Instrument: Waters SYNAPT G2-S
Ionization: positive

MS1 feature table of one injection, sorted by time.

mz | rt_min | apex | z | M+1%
406.186 | 4.62 | 2.3e3 | 1 | 20
266.137 | 4.62 | 1.2e3 | 1 | 22
232.181 | 4.62 | 8.8e2 | - | -
227.147 | 4.62 | 6.4e2 | - | -
276.170 | 4.62 | 6.2e2 | - | -
379.170 | 4.62 | 3.6e2 | - | -
226.144 | 4.64 | 2.2e3 | - | -
272.150 | 4.64 | 4.5e2 | - | -
209.117 | 4.64 | 4.1e2 | - | -
294.133 | 4.64 | 3.7e2 | - | -
390.154 | 4.64 | 3.6e2 | - | -
150.092 | 4.66 | 1.3e3 | - | -
168.103 | 4.66 | 6.7e2 | - | -
206.049 | 4.66 | 4.3e2 | - | -
253.177 | 4.67 | 7.8e2 | - | -
159.957 | 4.67 | 3.6e2 | - | -
285.076 | 4.69 | 2.7e3 | 1 | 16
447.092 | 4.71 | 8.2e2 | - | -
256.155 | 4.71 | 4.3e2 | - | -
441.210 | 4.71 | 4.2e2 | - | -
200.128 | 4.72 | 5.2e3 | 1 | 10
467.095 | 4.72 | 1.3e3 | 1 | 24
193.159 | 4.72 | 1.1e3 | - | -
125.097 | 4.72 | 9.2e2 | - | -
175.148 | 4.72 | 7.8e2 | - | -
238.075 | 4.72 | 6.7e2 | - | -
298.108 | 4.72 | 5.9e2 | - | -
107.086 | 4.72 | 4.9e2 | - | -
165.128 | 4.72 | 4.9e2 | - | -
201.149 | 4.74 | 1.1e3 | - | -
314.139 | 4.74 | 9.9e2 | - | -
222.111 | 4.74 | 8.1e2 | - | -
409.182 | 4.74 | 7.8e2 | - | -
359.170 | 4.74 | 7.3e2 | - | -
304.117 | 4.74 | 4.0e2 | - | -
233.152 | 4.74 | 4.0e2 | - | -
236.128 | 4.74 | 3.7e2 | - | -
399.163 | 4.76 | 1.1e3 | - | -
192.048 | 4.76 | 8.3e2 | - | -
147.117 | 4.76 | 5.3e2 | - | -
